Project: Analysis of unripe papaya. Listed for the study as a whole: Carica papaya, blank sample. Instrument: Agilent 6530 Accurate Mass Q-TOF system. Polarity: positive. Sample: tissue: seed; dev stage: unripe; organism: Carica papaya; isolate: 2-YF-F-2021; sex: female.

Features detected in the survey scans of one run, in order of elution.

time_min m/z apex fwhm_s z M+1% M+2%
33.00 228.195 2.3e3 10 - - -
33.00 432.306 2.1e3 6 1 37 -
33.01 337.214 2.6e3 6 - - -
33.03 353.264 1.3e3 6 - - -
33.04 205.136 1.2e3 1 - - -
33.06 450.353 1.4e3 21 - - -
33.06 732.542 1.3e3 7 1 55 -
33.07 230.247 1.2e3 3 - - -
33.10 452.320 2.3e3 37 - - -
33.11 228.194 2.3e3 1 - - -
33.13 205.135 1.2e3 6 - - -
33.15 117.091 1.6e3 21 - - -
33.15 688.513 2.2e3 7 - - -
33.16 427.308 1.3e3 4 2 42 -
33.16 255.246 1.6e3 1 - - -
33.18 130.048 1.4e3 2 - - -
33.18 270.171 1.2e3 3 - - -
33.19 158.081 1.2e3 7 - - -
33.20 270.168 1.6e3 16 - - -
33.20 405.297 1.3e3 10 - - -
33.21 228.196 2.6e3 11 - - -
33.21 172.096 2.3e3 26 - - -
33.21 172.130 1.7e3 5 - - -
33.22 540.442 1.2e3 7 - - -
33.22 205.138 1.4e3 1 - - -
33.23 59.056 1.5e3 16 - - -
33.23 240.131 1.2e3 12 - - -
33.23 164.077 1.2e3 33 - - -
33.24 199.169 1.3e3 4 - - -
33.26 392.180 2.2e3 6 1 26 -
33.27 59.059 1.5e3 2 - - -
33.29 172.133 1.4e3 2 - - -
33.30 59.055 1.4e3 4 - - -
33.30 644.488 2.8e3 7 - - -
33.31 765.355 1.6e3 7 2 106 -
33.33 240.130 1.2e3 3 - - -
33.34 59.054 1.5e3 3 - - -
33.34 230.245 1.2e3 6 - - -
33.34 158.150 1.2e3 4 - - -
33.36 207.162 1.5e3 9 - - -
33.37 59.058 1.7e3 3 - - -
33.37 405.300 1.4e3 5 - - -
33.39 313.362 1.6e3 4 - - -
33.39 270.168 1.6e3 13 - - -
33.39 427.308 1.2e3 5 - - -
33.41 228.193 2.6e3 6 - - -
33.41 600.464 3.6e3 8 1 45 -
33.42 117.091 1.5e3 9 - - -
33.42 172.100 2.0e3 3 - - -
33.45 300.989 3.5e3 7 - - -
33.46 240.129 1.4e3 11 - - -
33.46 130.050 1.7e3 29 - - -
33.48 242.245 1.9e3 11 - - -
33.50 275.256 1.5e3 9 - - -
33.50 313.363 1.5e3 6 - - -
33.50 172.096 1.9e3 1 - - -
33.50 424.358 1.5e3 10 - - -
33.52 275.254 1.6e3 7 - - -
33.52 193.143 1.2e3 2 - - -
33.53 284.329 1.2e3 4 - - -
33.55 207.159 1.2e3 4 - - -
33.55 172.099 2.0e3 1 - - -
33.55 130.050 1.8e3 5 - - -
33.55 344.308 1.2e3 3 - - -
33.56 400.165 1.6e3 6 - - -
33.56 270.169 1.4e3 10 - - -
33.56 405.297 1.6e3 23 - - -
33.57 254.245 3.2e3 6 1 30 -
33.57 244.189 1.5e3 10 - - -
33.57 557.440 1.9e3 7 - - -
33.57 386.149 1.3e3 5 - - -
33.57 420.315 2.8e3 47 - - -
33.57 344.311 1.3e3 5 - - -
33.59 808.372 1.5e3 5 2 85 -
33.59 130.048 1.4e3 5 - - -
33.59 313.365 1.3e3 3 - - -
33.61 172.095 2.3e3 9 - - -
33.62 380.332 2.1e3 12 - - -
33.63 452.319 2.0e3 9 - - -
33.65 337.214 1.5e3 1 - - -
33.65 464.360 1.2e3 2 - - -
33.66 280.161 1.6e3 16 - - -
33.66 440.353 1.3e3 18 - - -
33.66 336.308 2.9e3 10 - - -
33.66 313.364 1.3e3 3 - - -
33.67 464.354 1.6e3 4 - - -
33.67 207.160 1.2e3 6 - - -
33.67 452.324 2.0e3 3 - - -
33.67 449.326 1.3e3 7 - - -
33.69 172.098 2.2e3 2 - - -
33.70 130.050 1.5e3 13 - - -
33.71 337.213 3.4e3 5 - - -
33.72 107.070 2.5e3 10 - - -
33.72 313.362 1.2e3 6 - - -
33.74 293.173 2.5e3 7 - - -
33.74 297.239 1.2e3 6 - - -
33.74 418.296 1.2e3 4 - - -
33.75 275.254 1.8e3 12 - - -
33.76 205.142 1.2e3 3 - - -
33.77 427.308 1.2e3 8 - - -
33.77 59.057 1.9e3 26 - - -
33.77 193.143 1.3e3 12 - - -
33.77 164.077 1.2e3 10 - - -
33.79 391.281 2.6e3 65 1 35 -
33.79 270.169 1.3e3 19 - - -
33.79 244.189 1.2e3 17 - - -
33.79 207.161 1.2e3 3 - - -
33.79 144.981 1.2e3 3 - - -
33.79 469.389 2.2e3 7 - - -
33.79 117.091 1.4e3 16 - - -
33.79 230.245 1.4e3 17 - - -
33.79 421.319 1.2e3 7 - - -
33.80 228.195 2.8e3 29 - - -
33.80 369.122 1.7e3 4 1 25 -
33.80 441.300 1.4e3 6 - - -
33.81 171.147 2.9e3 113 - - -
33.81 452.321 2.0e3 18 - - -
33.85 117.091 1.6e3 4 - - -
33.85 226.176 1.3e3 4 - - -
33.85 182.187 1.2e3 5 - - -
33.86 240.133 1.3e3 2 - - -
33.88 280.161 1.5e3 19 - - -
33.89 438.373 1.2e3 29 - - -
33.89 529.296 1.3e3 4 - - -
33.89 449.319 1.3e3 7 - - -
33.89 193.145 1.2e3 11 - - -
33.91 436.281 1.3e3 6 - - -
33.91 157.012 1.2e3 5 - - -
33.91 259.152 1.9e3 3 - - -
33.91 139.001 1.7e3 4 - - -
33.91 827.433 1.2e3 3 - - -
33.91 425.361 3.6e3 7 - - -
33.91 361.219 3.4e3 5 1 23 -
33.91 441.294 1.8e3 3 - - -
33.92 185.082 2.6e3 5 - - -
33.92 273.094 2.0e3 3 - - -
33.92 164.077 1.4e3 1 - - -
33.92 447.268 1.3e3 6 - - -
33.93 461.282 3.6e3 6 1 39 -
33.93 129.017 2.1e3 6 - - -
33.93 358.290 1.3e3 3 - - -
33.94 330.159 2.6e3 5 - - -
33.94 259.156 1.3e3 3 - - -
33.95 405.291 2.2e3 10 1 25 -
33.96 228.206 2.6e3 2 - - -
33.96 226.177 1.3e3 7 - - -
33.96 171.144 3.4e3 3 - - -
33.96 230.245 1.5e3 25 - - -
33.97 112.083 1.3e3 2 - - -
33.99 421.322 1.2e3 9 - - -
33.99 290.240 2.4e3 5 - - -
34.00 358.294 1.4e3 7 - - -
34.01 438.369 1.2e3 3 - - -
34.02 441.297 2.0e3 3 - - -
34.02 264.195 1.3e3 6 - - -
34.02 364.315 1.3e3 5 - - -
34.03 320.283 2.8e3 7 - - -
34.03 350.322 2.1e3 9 - - -
34.05 441.304 1.6e3 4 - - -
34.06 424.357 1.7e3 11 - - -
34.06 318.260 1.2e3 8 - - -
34.07 228.193 2.0e3 1 - - -
34.07 69.070 1.2e3 6 - - -
34.07 427.308 1.2e3 5 - - -
34.08 305.250 2.6e3 7 - - -
34.09 200.170 2.6e3 6 - - -
34.09 207.159 1.4e3 13 - - -
34.09 228.198 2.5e3 2 - - -
34.10 358.293 2.0e3 1 1 35 -
34.10 425.214 1.6e3 3 1 30 -
34.11 297.238 1.4e3 4 1 32 -
34.12 288.225 1.5e3 4 - - -
34.13 337.308 1.2e3 2 - - -
34.13 421.322 1.5e3 4 - - -
34.14 172.097 1.8e3 5 - - -
34.14 117.091 1.4e3 9 - - -
34.15 276.258 1.8e3 6 - - -
34.15 441.299 1.9e3 12 - - -
34.16 358.291 1.9e3 8 - - -
34.16 289.242 1.2e3 2 - - -
34.16 421.317 1.4e3 6 - - -
34.17 270.167 1.5e3 11 - - -
34.18 114.090 1.9e3 72 - - -
34.18 306.289 1.2e3 8 - - -
34.19 340.392 2.3e3 4 - - -
34.20 452.321 2.0e3 17 - - -
34.20 261.108 3.6e3 23 - - -
34.20 293.248 1.7e3 5 - - -
34.20 304.291 1.4e3 12 - - -
34.22 449.331 1.3e3 11 2 46 -
34.22 244.188 1.2e3 8 - - -
34.22 130.049 1.8e3 21 - - -
34.22 398.230 1.5e3 23 - - -
34.23 240.131 1.2e3 14 - - -
34.25 434.269 1.2e3 1 - - -
34.26 380.334 1.7e3 11 - - -
34.26 130.157 2.1e3 79 - - -
34.26 441.297 2.0e3 2 - - -
34.28 468.387 1.2e3 13 - - -
34.28 450.353 2.7e3 24 - - -
34.28 452.323 2.0e3 24 - - -
34.28 230.246 1.3e3 6 - - -
34.29 155.148 1.2e3 11 - - -
34.29 280.163 1.2e3 7 - - -
34.30 226.179 1.2e3 12 - - -
34.30 392.286 1.2e3 14 - - -
34.30 520.268 2.6e3 4 1 51 -
34.30 205.143 1.2e3 2 - - -
34.31 441.303 1.7e3 4 - - -
34.31 369.166 1.7e3 4 - - -
34.32 584.477 1.6e3 4 - - -
34.32 520.263 2.5e3 6 - - -
34.33 449.327 1.2e3 6 - - -
34.33 477.364 1.5e3 9 - - -
34.33 112.086 1.6e3 41 - - -
34.34 584.483 1.5e3 4 - - -
34.34 421.318 1.4e3 8 - - -
34.34 280.260 2.9e3 9 - - -
34.35 405.297 2.2e3 19 - - -
34.35 427.304 2.3e3 8 - - -
34.35 340.233 2.0e3 5 - - -
34.36 117.091 1.5e3 17 - - -
34.38 658.506 1.3e3 11 - - -
34.41 449.330 1.3e3 10 - - -
34.42 270.170 1.3e3 6 - - -
34.42 280.161 1.3e3 13 - - -
34.43 275.255 2.6e3 9 - - -
34.43 427.309 1.4e3 2 - - -
34.44 244.186 1.2e3 4 - - -
34.44 261.109 2.9e3 2 - - -
34.44 207.158 1.4e3 14 - - -
34.44 440.354 1.2e3 19 - - -
34.45 398.229 1.4e3 8 - - -
34.45 421.324 1.4e3 2 - - -
34.45 172.094 2.0e3 2 - - -
34.45 226.176 1.4e3 5 - - -
34.45 240.129 1.4e3 3 - - -
34.46 427.308 1.4e3 5 - - -
34.47 441.297 2.4e3 12 - - -
34.47 199.168 1.8e3 11 - - -
34.48 369.424 1.6e3 17 - - -
34.48 451.357 1.3e3 14 - - -
34.49 223.065 1.7e3 2 - - -
34.49 193.142 1.3e3 4 - - -
34.49 389.396 1.3e3 4 - - -
34.50 447.115 1.5e3 4 - - -
34.50 380.333 1.5e3 18 - - -
34.50 463.127 3.4e3 6 - - -
34.50 464.128 1.9e3 5 - - -
34.50 230.246 1.4e3 18 - - -
34.50 304.293 1.3e3 8 - - -
34.50 304.243 1.2e3 6 - - -
34.51 371.099 2.2e3 4 - - -
34.51 297.080 1.3e3 4 - - -
34.51 158.079 1.3e3 2 - - -
34.52 223.061 1.4e3 2 - - -
34.52 450.357 2.1e3 6 - - -
34.52 721.497 1.6e3 2 - - -
34.52 297.084 1.5e3 3 - - -
34.53 372.313 1.2e3 5 - - -
34.54 388.393 2.9e3 5 - - -
34.54 155.151 1.2e3 2 - - -
34.55 405.301 2.0e3 3 1 30 -
34.55 355.285 1.3e3 7 - - -
34.56 130.050 2.0e3 4 - - -
34.56 398.233 2.0e3 6 - - -
34.56 244.189 1.3e3 2 - - -
34.56 628.371 1.6e3 33 - - -
34.56 369.430 1.6e3 3 - - -
34.57 228.195 2.8e3 38 1 25 -
34.57 226.179 1.4e3 2 - - -
34.57 664.458 1.3e3 9 - - -
34.57 488.390 1.3e3 11 1 27 -
34.57 570.457 1.2e3 6 - - -
34.58 477.370 1.7e3 4 - - -
34.59 392.287 1.4e3 8 - - -
34.59 663.450 1.8e3 83 - - -
34.59 122.096 1.2e3 2 - - -
34.60 205.084 1.9e3 33 - - -
34.60 419.475 1.8e3 7 - - -
34.60 427.376 1.3e3 3 - - -
34.62 172.097 2.5e3 27 - - -
34.62 279.222 1.4e3 4 - - -
34.62 244.189 1.6e3 5 - - -
34.62 440.356 1.2e3 3 - - -
34.62 405.298 2.0e3 5 - - -
34.63 130.049 1.7e3 3 - - -
34.64 427.308 1.4e3 1 - - -
34.64 388.389 2.3e3 11 - - -
34.64 205.085 1.5e3 6 - - -
34.64 477.365 1.4e3 5 1 51 -
34.64 155.147 1.4e3 3 - - -
34.64 427.369 1.2e3 3 - - -
34.65 570.452 1.6e3 6 - - -
34.66 360.980 2.1e3 1 - - -
34.66 172.096 2.1e3 4 - - -
34.66 388.396 1.7e3 3 - - -
34.66 427.314 1.3e3 1 - - -
34.67 342.398 2.2e3 9 - - -
34.67 369.427 1.7e3 7 - - -
34.67 199.167 1.3e3 8 - - -
34.67 115.085 1.2e3 3 - - -
34.68 410.369 1.2e3 4 - - -
34.68 392.293 1.2e3 3 - - -
34.68 312.361 2.7e3 9 - - -
34.68 415.039 2.0e3 1 - - -
34.69 421.321 2.4e3 13 - - -
34.69 427.311 1.4e3 7 - - -
34.69 226.182 1.3e3 4 - - -
34.70 207.162 1.3e3 5 - - -
34.70 304.296 1.2e3 10 - - -
34.70 392.282 1.2e3 4 - - -
34.70 451.362 1.3e3 4 - - -
34.71 127.074 1.4e3 1 - - -
34.71 244.191 1.2e3 4 - - -
34.72 155.151 1.4e3 3 - - -
34.74 391.285 3.0e3 6 - - -
34.74 172.099 2.0e3 3 - - -
34.74 628.377 1.8e3 6 - - -
34.74 230.246 1.3e3 8 - - -
34.75 450.358 3.2e3 6 - - -
34.76 179.067 1.2e3 10 - - -
34.77 172.097 2.0e3 5 - - -
34.77 404.160 1.6e3 3 - - -
34.77 336.308 1.2e3 11 - - -
34.78 450.353 3.3e3 11 - - -
34.78 526.426 1.9e3 7 1 30 -
34.78 342.394 1.2e3 5 - - -
34.79 392.286 1.3e3 10 - - -
34.79 451.355 1.3e3 9 - - -
34.82 304.297 1.2e3 2 - - -
34.82 457.270 1.5e3 35 - - -
34.82 388.389 1.7e3 16 - - -
34.82 452.330 1.6e3 6 - - -
34.83 419.472 1.8e3 1 - - -
34.83 403.230 2.3e3 16 - - -
34.84 251.044 1.2e3 5 - - -
34.86 205.084 1.7e3 17 - - -
34.86 127.069 1.4e3 3 - - -
34.87 281.155 1.2e3 5 - - -
34.88 130.050 2.0e3 33 - - -
34.88 427.364 1.4e3 1 - - -
34.89 283.168 1.5e3 3 - - -
34.89 199.168 1.2e3 6 - - -
34.89 137.059 2.4e3 6 - - -
34.89 193.129 2.2e3 2 - - -
34.89 172.098 2.2e3 2 - - -
34.89 245.115 1.5e3 6 - - -
34.89 244.187 1.3e3 2 - - -
34.90 438.374 3.3e3 16 1 34 -
34.90 178.126 1.3e3 6 - - -
34.90 343.209 2.7e3 5 1 27 -
34.90 482.400 2.1e3 14 - - -
34.91 405.296 1.7e3 16 - - -
34.91 115.082 1.4e3 7 - - -
34.91 117.091 1.4e3 33 - - -
34.92 230.245 1.3e3 12 - - -
34.92 441.299 2.8e3 37 - - -
34.92 421.321 2.7e3 23 - - -
34.92 205.138 1.2e3 7 - - -
34.93 427.368 1.6e3 2 - - -
34.93 228.194 3.1e3 22 - - -
34.93 453.320 1.8e3 8 - - -
34.93 392.284 1.3e3 10 - - -
34.94 477.364 1.9e3 24 - - -
34.95 450.356 2.5e3 3 - - -
34.95 226.178 1.2e3 12 - - -
34.96 452.332 1.6e3 2 - - -
34.96 449.329 1.2e3 3 - - -
34.96 164.077 1.2e3 10 - - -
34.97 450.353 3.3e3 10 - - -
34.97 158.081 1.3e3 16 - - -
34.98 112.086 1.8e3 44 - - -
34.98 199.167 1.4e3 15 - - -
34.98 452.328 1.7e3 7 - - -
34.99 360.057 1.2e3 6 - - -
34.99 304.295 1.2e3 9 - - -
34.99 158.151 1.2e3 10 - - -
34.99 451.357 1.2e3 24 - - -
35.00 261.108 2.5e3 34 - - -
35.00 244.188 1.2e3 7 - - -
35.00 193.141 1.3e3 6 - - -
35.00 449.335 1.3e3 9 - - -
35.01 360.061 1.3e3 5 - - -
35.03 427.308 1.6e3 8 - - -
35.04 151.095 1.8e3 14 - - -
35.04 421.324 2.1e3 1 - - -
35.04 226.180 1.3e3 12 - - -
35.06 394.349 3.7e3 14 1 33 -
35.06 421.319 2.1e3 7 - - -
35.06 457.270 1.5e3 5 - - -
35.07 172.096 2.4e3 20 - - -
35.07 333.299 1.7e3 3 - - -
35.07 151.097 1.4e3 3 - - -
35.07 629.375 1.3e3 19 - - -
35.08 403.231 2.0e3 19 1 28 -
35.08 205.087 1.2e3 2 - - -
35.08 230.244 1.2e3 8 - - -
35.09 366.405 1.7e3 8 - - -
35.10 306.299 1.6e3 3 - - -
